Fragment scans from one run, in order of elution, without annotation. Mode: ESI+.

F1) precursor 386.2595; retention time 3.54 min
Peak      Ion m/z   I(rel)
=============================
1         386.259   1000
2         283.257   81
3         105.043   40
4         225.027   36

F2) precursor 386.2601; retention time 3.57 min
Peak      Ion m/z   I(rel)
=============================
1         386.260   1000
2         325.202   91
3         283.256   80
4         281.043   50
5         109.074   43
6         93.040    41
7         225.028   41

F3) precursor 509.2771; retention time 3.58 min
Peak      Ion m/z   I(rel)
=============================
1         509.278   1000
2         205.105   607
3         206.112   115
4         453.220   101
5         507.318   57
6         454.221   41

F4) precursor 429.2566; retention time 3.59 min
Peak      Ion m/z   I(rel)
=============================
1         429.256   1000
2         369.231   542
3         370.238   135
4         131.059   76
5         107.058   53
6         145.073   53
7         309.274   47
8         105.042   46
9         344.967   41
10        109.073   40

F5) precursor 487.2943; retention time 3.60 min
Peak      Ion m/z   I(rel)
=============================
1         375.164   1000
2         319.101   583
3         263.034   399
4         376.167   240
5         320.103   203
6         431.230   124
7         264.038   86
8         429.258   57
9         487.292   49
10        432.232   44
11        377.171   42
12        393.171   42
13        321.105   31
14        123.092   28
15        337.102   25
16        281.048   24

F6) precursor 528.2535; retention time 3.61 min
Peak      Ion m/z   I(rel)
=============================
1         528.256   1000
2         359.176   234
3         205.103   208
4         245.101   96
5         206.112   58
6         360.181   55
7         375.164   40
8         454.286   30
9         306.118   17

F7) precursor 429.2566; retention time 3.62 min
Peak      Ion m/z   I(rel)
=============================
1         429.257   1000
2         369.231   332
3         93.039    65
4         147.096   49
5         105.041   45
6         133.076   40
7         319.100   38
8         145.078   34
9         95.022    33

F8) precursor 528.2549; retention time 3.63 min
Peak      Ion m/z   I(rel)
=============================
1         528.254   1000
2         205.105   173
3         359.173   165
4         245.102   88
5         306.121   44
6         255.216   41
7         360.180   33
8         312.281   31
9         163.056   21
10        123.052   17
11        206.110   17
12        263.108   17

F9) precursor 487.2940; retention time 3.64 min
Peak      Ion m/z   I(rel)
=============================
1         375.166   1000
2         319.100   642
3         263.034   381
4         376.168   206
5         320.105   96
6         429.251   66
7         264.036   64
8         431.231   58
9         393.175   53
10        321.103   41
11        377.168   35
12        337.111   25

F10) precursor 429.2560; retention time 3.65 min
Peak      Ion m/z   I(rel)
=============================
1         429.257   1000
2         369.232   627
3         107.057   151
4         109.074   104
5         159.094   103
6         370.242   99
7         157.081   95
8         145.082   79
9         155.046   79
10        177.105   79
11        119.059   77
12        131.061   74
13        117.043   68
14        135.051   67

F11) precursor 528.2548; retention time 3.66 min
Peak      Ion m/z   I(rel)
=============================
1         528.255   1000
2         359.173   177
3         205.106   152
4         312.280   142
5         245.101   85
6         360.176   57
7         306.121   43
8         526.414   42
9         206.108   41
10        375.160   40
11        313.283   31
12        255.224   25
13        311.178   25
14        89.031    24

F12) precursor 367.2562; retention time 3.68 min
Peak      Ion m/z   I(rel)
=============================
1         145.078   1000
2         157.080   854
3         133.077   763
4         159.094   743
5         119.060   735
6         161.074   709
7         105.041   696
8         171.097   631
9         143.062   517
10        93.040    473
11        131.062   432
12        169.081   365
13        185.115   355
14        121.075   325
15        156.072   294
16        142.054   283
17        170.088   266
18        107.059   260

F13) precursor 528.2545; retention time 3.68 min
Peak      Ion m/z   I(rel)
=============================
1         528.253   1000
2         312.281   243
3         359.171   217
4         205.107   203
5         255.219   188
6         245.102   172
7         375.165   95
8         360.176   80
9         123.091   64
10        206.118   63
11        209.116   57
12        499.353   55

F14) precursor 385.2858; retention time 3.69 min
Peak      Ion m/z   I(rel)
=============================
1         385.286   1000
2         383.267   28
3         151.087   27

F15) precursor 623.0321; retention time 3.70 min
Peak      Ion m/z   I(rel)
=============================
1         623.031   1000
2         540.004   849
3         477.986   311
4         558.015   279
5         475.990   201
6         393.965   191
7         455.983   167
8         413.971   134
9         415.967   117
10        331.945   109
11        541.006   88
12        351.953   72
13        289.932   59
14        457.980   48
15        291.927   46
16        353.948   43
17        269.926   43
18        395.960   41

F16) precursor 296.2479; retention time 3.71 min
Peak      Ion m/z   I(rel)
=============================
1         142.063   1000
2         296.247   332
3         223.154   105
4         85.993    86
5         143.065   75
6         95.056    46
7         72.048    44
8         109.072   30
9         125.035   30
10        153.070   28
11        121.076   27
12        144.067   21
13        139.052   20
14        111.015   19
15        135.092   18
16        205.142   16
17        167.085   15
18        222.167   15

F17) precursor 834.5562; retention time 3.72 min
Peak      Ion m/z   I(rel)
=============================
1         381.268   1000
2         706.512   344
3         100.083   252
4         382.272   226
5         707.516   218
6         226.166   145
7         494.358   131
8         254.161   96
9         453.340   69
10        340.249   49
11        295.191   47
12        383.272   42
13        708.518   41
14        326.235   33
15        227.167   28
16        581.388   27
17        495.357   24
18        386.264   20

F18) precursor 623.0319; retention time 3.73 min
Peak      Ion m/z   I(rel)
=============================
1         623.032   1000
2         540.005   879
3         477.986   350
4         558.015   279
5         393.964   199
6         475.990   194
7         455.983   182
8         413.971   135
9         415.967   120
10        541.007   105
11        331.945   92
12        289.932   76
13        351.952   73
14        457.979   55
15        395.960   51
16        269.923   44
17        353.947   42
18        373.957   41

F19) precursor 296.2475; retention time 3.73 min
Peak      Ion m/z   I(rel)
=============================
1         142.063   1000
2         296.247   353
3         223.152   103
4         85.992    66
5         143.067   45
6         125.035   38
7         139.051   31
8         205.144   31
9         111.090   30
10        153.070   30
11        135.093   28
12        109.038   26
13        195.159   19
14        72.048    18
15        123.088   18
16        268.254   18
17        177.147   17
18        109.075   16

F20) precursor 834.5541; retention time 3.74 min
Peak      Ion m/z   I(rel)
=============================
1         381.268   1000
2         706.514   323
3         100.083   217
4         382.273   207
5         707.520   148
6         494.353   133
7         226.165   130
8         254.162   85
9         453.341   76
10        340.252   68
11        708.519   50
12        295.190   49
13        454.345   43
14        581.390   35
15        383.274   34
16        495.356   31
17        227.168   28
18        86.064    27

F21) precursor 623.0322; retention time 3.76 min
Peak      Ion m/z   I(rel)
=============================
1         623.032   1000
2         540.005   816
3         477.986   332
4         558.016   263
5         475.991   203
6         393.964   193
7         455.984   170
8         413.972   129
9         415.967   108
10        331.945   105
11        541.008   89
12        351.952   77
13        289.932   66
14        457.980   56
15        478.983   41
16        269.924   40
17        329.949   37
18        290.917   36

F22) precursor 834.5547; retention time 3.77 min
Peak      Ion m/z   I(rel)
=============================
1         381.268   1000
2         706.512   286
3         382.269   212
4         100.083   173
5         707.517   138
6         494.355   132
7         226.164   119
8         254.163   78
9         340.251   73
10        453.336   62
11        295.190   43
12        708.519   39
13        142.063   34
14        495.358   32
15        227.167   27
16        341.252   25
17        255.160   23
18        326.232   22

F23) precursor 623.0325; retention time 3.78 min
Peak      Ion m/z   I(rel)
=============================
1         623.032   1000
2         540.005   873
3         477.986   355
4         558.015   300
5         393.964   212
6         475.990   205
7         455.984   194
8         415.967   137
9         413.971   127
10        331.945   106
11        541.008   104
12        351.952   72
13        289.931   66
14        457.980   57
15        353.949   56
16        290.917   42
17        373.958   40
18        291.928   39

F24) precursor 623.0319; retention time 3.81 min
Peak      Ion m/z   I(rel)
=============================
1         623.032   1000
2         540.005   883
3         477.986   335
4         558.015   273
5         393.964   200
6         475.990   198
7         455.983   171
8         413.971   128
9         415.967   121
10        331.945   105
11        541.008   99
12        351.953   76
13        457.981   55
14        289.931   54
15        291.927   46
16        353.948   43
17        373.958   40
18        395.961   38

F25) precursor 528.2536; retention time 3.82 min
Peak      Ion m/z   I(rel)
=============================
1         528.255   1000
2         205.106   234
3         245.101   68
4         359.172   58
5         306.122   48
6         206.111   43
7         263.115   19
8         160.067   18
9         163.054   18
10        360.177   17
11        129.046   17
12        361.190   16
13        105.041   16
14        525.303   16
15        159.059   15
16        132.965   15

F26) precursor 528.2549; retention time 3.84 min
Peak      Ion m/z   I(rel)
=============================
1         528.255   1000
2         205.105   186
3         359.178   122
4         306.121   68
5         245.099   59
6         206.110   41
7         360.179   33
8         192.043   31
9         263.113   16
10        142.915   13
11        148.016   12
12        133.040   12
13        496.235   12

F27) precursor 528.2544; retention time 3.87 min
Peak      Ion m/z   I(rel)
=============================
1         528.253   1000
2         205.105   204
3         359.174   117
4         306.122   62
5         191.090   36
6         360.177   30
7         135.094   28
8         245.102   27
9         163.050   24
10        496.231   20
11        206.104   19
12        143.062   18

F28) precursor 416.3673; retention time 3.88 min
Peak      Ion m/z   I(rel)
=============================
1         311.285   1000
2         132.077   727
3         312.286   219
4         416.364   129
5         133.082   86
6         70.030    84
7         119.061   73
8         161.079   65
9         88.046    58
10        150.090   55

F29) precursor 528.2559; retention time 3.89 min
Peak      Ion m/z   I(rel)
=============================
1         528.255   1000
2         205.105   185
3         359.175   133
4         245.099   80
5         306.121   53
6         360.178   29
7         192.046   24
8         80.915    22
9         191.087   22
10        246.101   19
11        367.191   16
12        206.108   15

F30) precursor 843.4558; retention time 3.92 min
Peak      Ion m/z   I(rel)
=============================
1         843.453   1000
2         825.445   55
3         799.462   41
4         433.215   32
5         519.332   24

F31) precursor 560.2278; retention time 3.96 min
Peak      Ion m/z   I(rel)
=============================
1         560.228   1000
2         205.104   118
3         359.171   94
4         245.101   74
5         557.445   37
6         338.088   25
7         360.179   23
8         558.260   22
9         361.180   19
10        206.109   18

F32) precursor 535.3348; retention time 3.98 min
Peak      Ion m/z   I(rel)
=============================
1         535.334   1000
2         205.106   178
3         311.284   130
4         532.391   57
5         517.220   50
6         312.285   41
7         206.107   28
8         532.331   23
9         503.306   22
10        407.249   20
11        253.140   20
12        290.166   20
13        533.288   20
14        163.053   19
15        154.061   19
16        533.331   18
17        533.386   18
18        243.162   17

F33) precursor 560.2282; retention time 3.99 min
Peak      Ion m/z   I(rel)
=============================
1         560.228   1000
2         359.176   200
3         205.107   172
4         245.100   89
5         206.107   57
6         338.097   48
7         224.023   48
8         558.268   38
9         557.441   35
10        430.221   33
11        499.299   27
12        155.087   25

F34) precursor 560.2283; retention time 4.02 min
Peak      Ion m/z   I(rel)
=============================
1         560.228   1000
2         205.105   585
3         359.176   372
4         245.101   163
5         206.109   110
6         526.241   67
7         360.182   60
8         340.082   52
9         338.094   38
10        224.019   26
11        263.109   24
12        557.450   23
13        207.111   22
14        179.989   21
15        187.093   20
16        147.054   16
17        558.448   14
18        123.016   13

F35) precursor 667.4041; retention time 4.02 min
Peak      Ion m/z   I(rel)
=============================
1         667.403   1000
2         495.289   136
3         413.172   84
4         665.387   61
5         347.188   59
6         496.296   56
7         311.250   38
8         414.177   34
9         497.301   19
10        348.194   18
11        367.168   18
12        357.141   16
13        237.209   15

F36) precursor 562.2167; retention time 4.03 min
Peak      Ion m/z   I(rel)
=============================
1         562.217   1000
2         205.105   229
3         359.175   154
4         560.228   115
5         245.101   105
6         206.108   40
7         360.178   38
8         526.240   36
9         340.084   29
10        246.103   14
11        263.112   10
12        527.243   9
13        342.084   9
14        361.181   6
15        528.248   5
16        226.009   5

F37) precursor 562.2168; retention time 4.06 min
Peak      Ion m/z   I(rel)
=============================
1         562.216   1000
2         205.105   230
3         359.175   146
4         245.101   80
5         206.108   35
6         360.178   31
7         560.226   31
8         526.240   29
9         340.084   26
10        246.104   14
11        342.082   9
12        527.242   7
13        263.114   7

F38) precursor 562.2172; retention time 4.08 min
Peak      Ion m/z   I(rel)
=============================
1         562.216   1000
2         205.105   274
3         359.175   154
4         245.101   84
5         206.109   43
6         340.084   37
7         360.178   34
8         526.238   34
9         246.104   10
10        560.229   10
11        342.081   10
12        527.242   10
13        263.115   8
14        226.008   6
15        207.112   5
16        187.094   5

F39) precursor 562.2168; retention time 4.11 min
Peak      Ion m/z   I(rel)
=============================
1         562.216   1000
2         205.105   231
3         359.175   156
4         245.101   80
5         206.109   42
6         526.241   28
7         340.082   21
8         360.178   20
9         527.241   8
10        342.080   8
11        246.103   8
12        263.114   8
13        207.110   6
14        226.007   6

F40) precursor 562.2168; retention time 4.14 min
Peak      Ion m/z   I(rel)
=============================
1         562.216   1000
2         205.105   287
3         359.175   169
4         245.101   91
5         206.109   42
6         526.237   33
7         360.177   32
8         340.084   32
9         115.084   13
10        246.103   12
11        342.080   11
12        527.242   8
13        263.111   8
14        226.006   7
15        83.056    7
16        341.085   6
17        163.092   6

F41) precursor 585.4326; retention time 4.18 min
Peak      Ion m/z   I(rel)
=============================
1         585.432   1000
2         558.011   113
3         475.986   39
4         205.114   17

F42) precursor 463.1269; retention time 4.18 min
Peak      Ion m/z   I(rel)
=============================
1         299.051   1000
2         225.028   896
3         223.047   590
4         300.051   297
5         281.040   296
6         226.028   194
7         207.015   176
8         301.048   165
9         224.049   159
10        284.999   122
11        355.062   105
12        283.021   93
13        167.034   89
14        227.016   72
15        149.023   70
16        282.041   61
17        266.986   58
18        285.997   54

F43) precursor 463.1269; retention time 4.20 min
Peak      Ion m/z   I(rel)
=============================
1         299.051   1000
2         225.028   904
3         223.048   672
4         300.051   314
5         281.039   307
6         226.028   240
7         207.016   199
8         301.049   187
9         224.049   141
10        284.999   120
11        282.040   102
12        266.986   93
13        227.022   88
14        283.021   87
15        355.062   87
16        149.022   74
17        167.036   74
18        357.060   41

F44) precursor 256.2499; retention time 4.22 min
Peak      Ion m/z   I(rel)
=============================
1         256.249   1000
2         161.110   102
3         147.094   87
4         88.044    86
5         93.042    83
6         119.060   70
7         159.095   61
8         111.054   57
9         175.127   52
10        102.064   50
11        133.078   50
12        157.076   44
13        128.038   43
14        79.021    41
15        115.028   41
16        142.051   39
17        100.050   36
18        173.115   35

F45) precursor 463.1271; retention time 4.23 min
Peak      Ion m/z   I(rel)
=============================
1         299.051   1000
2         225.027   886
3         223.048   479
4         281.041   344
5         300.051   279
6         226.029   177
7         224.048   166
8         284.999   139
9         207.015   118
10        301.048   116
11        355.065   100
12        227.025   87
13        149.022   73
14        297.072   66
15        282.042   60
16        283.032   59
17        167.034   57
18        266.987   57

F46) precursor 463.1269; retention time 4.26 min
Peak      Ion m/z   I(rel)
=============================
1         299.051   1000
2         225.027   909
3         223.047   531
4         281.039   346
5         300.050   266
6         207.015   177
7         226.029   143
8         301.048   136
9         224.049   131
10        284.998   130
11        283.022   107
12        282.040   95
13        227.021   92
14        355.062   83
15        266.985   71
16        149.022   70
17        167.035   62
18        297.073   57

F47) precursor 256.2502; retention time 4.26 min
Peak      Ion m/z   I(rel)
=============================
1         256.250   1000
2         102.062   103
3         116.080   52
4         88.046    51
5         95.056    43
6         135.090   39
7         81.038    38
8         83.053    28
9         93.039    26
10        69.036    22
11        121.076   22
12        140.119   21
13        97.071    20
14        147.093   20

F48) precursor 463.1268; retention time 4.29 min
Peak      Ion m/z   I(rel)
=============================
1         299.051   1000
2         225.028   920
3         223.048   688
4         300.054   289
5         281.039   245
6         226.029   185
7         224.049   157
8         207.015   156
9         284.997   153
10        301.048   146
11        227.024   127
12        283.026   125
13        282.040   119
14        266.987   80
15        355.064   79
16        167.033   74
17        149.024   66
18        265.011   58

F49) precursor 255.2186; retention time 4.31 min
Peak      Ion m/z   I(rel)
=============================
1         95.056    1000
2         102.064   985
3         97.034    836
4         83.055    798
5         97.070    519
6         93.041    500
7         163.127   442
8         107.058   385
9         88.045    380
10        149.107   336
11        121.079   322
12        177.143   322

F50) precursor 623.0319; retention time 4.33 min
Peak      Ion m/z   I(rel)
=============================
1         623.032   1000
2         540.004   815
3         477.986   302
4         558.015   246
5         393.965   175
6         475.991   166
7         455.983   144
8         413.971   104
9         415.967   101
10        331.945   93
11        541.006   82
12        351.952   74
13        289.932   53
14        457.979   50
15        115.085   42
16        353.949   38
17        333.941   34

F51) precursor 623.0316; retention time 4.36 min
Peak      Ion m/z   I(rel)
=============================
1         623.032   1000
2         540.004   861
3         477.986   309
4         558.015   273
5         475.990   188
6         393.965   187
7         455.983   145
8         413.971   114
9         415.968   102
10        331.945   95
11        541.008   93
12        351.953   68
13        289.933   53
14        115.085   53
15        457.979   51
16        269.924   42
17        290.917   39
18        353.948   37

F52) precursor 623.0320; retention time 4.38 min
Peak      Ion m/z   I(rel)
=============================
1         623.031   1000
2         540.004   856
3         477.986   342
4         558.015   278
5         475.990   195
6         393.965   192
7         455.984   172
8         413.971   133
9         331.945   115
10        415.967   114
11        541.006   100
12        351.953   79
13        289.932   67
14        457.980   63
15        353.948   46
16        269.924   43
17        290.916   41
18        395.962   39

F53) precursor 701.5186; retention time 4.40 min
Peak      Ion m/z   I(rel)
=============================
1         701.518   1000
2         373.204   120
3         374.208   24
4         207.082   5

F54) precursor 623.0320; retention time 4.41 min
Peak      Ion m/z   I(rel)
=============================
1         623.032   1000
2         540.005   845
3         477.987   312
4         558.016   284
5         393.964   191
6         475.990   181
7         455.983   175
8         413.972   123
9         415.966   116
10        541.007   104
11        331.945   99
12        351.952   80
13        289.932   63
14        457.979   56
15        353.948   43
16        269.925   39
17        291.927   38
18        287.937   38

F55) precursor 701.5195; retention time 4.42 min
Peak      Ion m/z   I(rel)
=============================
1         701.519   1000
2         373.204   42
3         374.205   10

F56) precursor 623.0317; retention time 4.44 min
Peak      Ion m/z   I(rel)
=============================
1         623.032   1000
2         540.004   880
3         477.985   318
4         558.016   270
5         475.990   201
6         393.964   196
7         455.983   163
8         413.972   122
9         415.967   122
10        331.945   104
11        541.007   101
12        351.953   74
13        289.932   73
14        457.980   55
15        353.946   42
16        559.019   40
17        269.924   39
18        478.985   38

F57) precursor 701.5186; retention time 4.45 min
Peak      Ion m/z   I(rel)
=============================
1         701.519   1000
2         373.204   29
3         374.206   9

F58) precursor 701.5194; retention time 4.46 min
Peak      Ion m/z   I(rel)
=============================
1         701.518   1000
2         373.205   8

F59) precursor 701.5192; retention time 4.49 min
Peak      Ion m/z   I(rel)
=============================
1         701.519   1000

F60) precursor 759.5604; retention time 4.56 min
Peak      Ion m/z   I(rel)
=============================
1         759.562   1000
2         701.511   11
3         251.105   11
4         301.139   11
5         343.214   11

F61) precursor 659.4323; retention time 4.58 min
Peak      Ion m/z   I(rel)
=============================
1         109.074   1000
2         147.058   318
3         213.111   254
4         211.130   231
5         119.059   228
6         161.076   219
7         171.098   210
8         157.079   185
9         135.057   179
10        209.115   176
11        169.080   174
12        197.116   165
13        145.079   159
14        133.076   155
15        159.094   155
16        185.113   155
17        159.059   155
18        121.075   145

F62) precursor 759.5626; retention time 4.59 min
Peak      Ion m/z   I(rel)
=============================
1         759.563   1000
2         393.221   10
3         177.070   9
4         756.462   8
5         695.439   8

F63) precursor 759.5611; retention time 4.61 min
Peak      Ion m/z   I(rel)
=============================
1         759.561   1000

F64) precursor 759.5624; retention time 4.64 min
Peak      Ion m/z   I(rel)
=============================
1         759.562   1000
2         375.221   7

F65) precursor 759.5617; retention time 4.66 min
Peak      Ion m/z   I(rel)
=============================
1         759.561   1000
2         697.183   12
3         121.006   8
4         313.171   6

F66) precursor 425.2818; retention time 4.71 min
Peak      Ion m/z   I(rel)
=============================
1         425.283   1000
2         114.102   50

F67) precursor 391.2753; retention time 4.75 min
Peak      Ion m/z   I(rel)
=============================
1         391.274   1000
2         149.001   279
3         251.033   163
4         321.228   72
5         150.007   63
6         83.054    59
7         389.294   53
8         107.058   48
9         93.040    47
10        67.020    41
11        111.055   40

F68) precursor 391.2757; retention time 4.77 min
Peak      Ion m/z   I(rel)
=============================
1         391.275   1000
2         251.034   111
3         149.000   90
4         321.227   61
5         127.051   28
6         119.057   28
7         69.035    26
8         322.232   24
9         159.062   24
10        389.204   22
11        121.038   20

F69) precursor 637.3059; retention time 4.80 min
Peak      Ion m/z   I(rel)
=============================
1         581.242   1000
2         525.178   377
3         582.245   342
4         393.080   328
5         637.305   284
6         337.015   279
7         526.181   106
8         469.115   82
9         394.083   61
10        583.249   59
11        147.094   49
12        552.271   41
13        239.032   40
14        295.097   29
15        338.020   29
16        527.184   19
17        470.116   18
18        553.279   16

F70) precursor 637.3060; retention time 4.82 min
Peak      Ion m/z   I(rel)
=============================
1         581.242   1000
2         525.178   405
3         393.080   340
4         582.245   315
5         337.015   293
6         637.306   291
7         526.181   113
8         469.113   95
9         147.094   72
10        583.248   65
11        394.084   62
12        338.018   39
13        239.033   38
14        295.099   23
15        527.186   19
16        470.119   18
17        189.145   14
18        552.273   14

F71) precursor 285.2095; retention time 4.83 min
Peak      Ion m/z   I(rel)
=============================
1         119.060   1000
2         283.213   863
3         133.077   837
4         105.042   800
5         175.128   548
6         161.075   448
7         134.072   382
8         147.093   348
9         107.058   306
10        109.072   270
11        91.024    253
12        145.079   231
13        135.076   211
14        121.075   193
15        131.061   178
16        95.055    175
17        159.094   164
18        81.039    162

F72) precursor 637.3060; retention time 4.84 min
Peak      Ion m/z   I(rel)
=============================
1         581.242   1000
2         525.178   405
3         393.081   377
4         337.015   340
5         582.245   334
6         637.306   302
7         526.181   123
8         469.114   89
9         147.094   72
10        394.084   67
11        583.249   63
12        239.032   50
13        338.018   38
14        295.098   27
15        527.184   21
16        470.118   21
17        189.145   16
18        162.994   13

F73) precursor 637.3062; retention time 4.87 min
Peak      Ion m/z   I(rel)
=============================
1         581.242   1000
2         525.178   435
3         393.080   390
4         337.015   359
5         582.245   343
6         637.305   276
7         526.182   122
8         469.115   88
9         147.094   79
10        394.084   67
11        583.249   65
12        239.032   60
13        338.018   44
14        295.098   29
15        470.117   22
16        527.184   18
17        189.146   15
18        161.111   14

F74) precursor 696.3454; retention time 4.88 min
Peak      Ion m/z   I(rel)
=============================
1         659.289   1000
2         581.242   545
3         637.306   352
4         660.292   194
5         582.245   169
6         525.179   156
7         638.309   130
8         393.079   95
9         526.179   44
10        337.015   43
11        677.295   35
12        583.247   29
13        639.313   27
14        469.111   15
15        394.083   14
16        239.032   11

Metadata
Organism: Moorena bouillonii
Mass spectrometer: impact HD
Sample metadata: shrimp association: nonshrimp; extract: dichloromethane-methanol (2:1); setting: Solomon Islands; material: cyanobacterial biomass
Data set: Moorena bouillonii extracts
MassIVE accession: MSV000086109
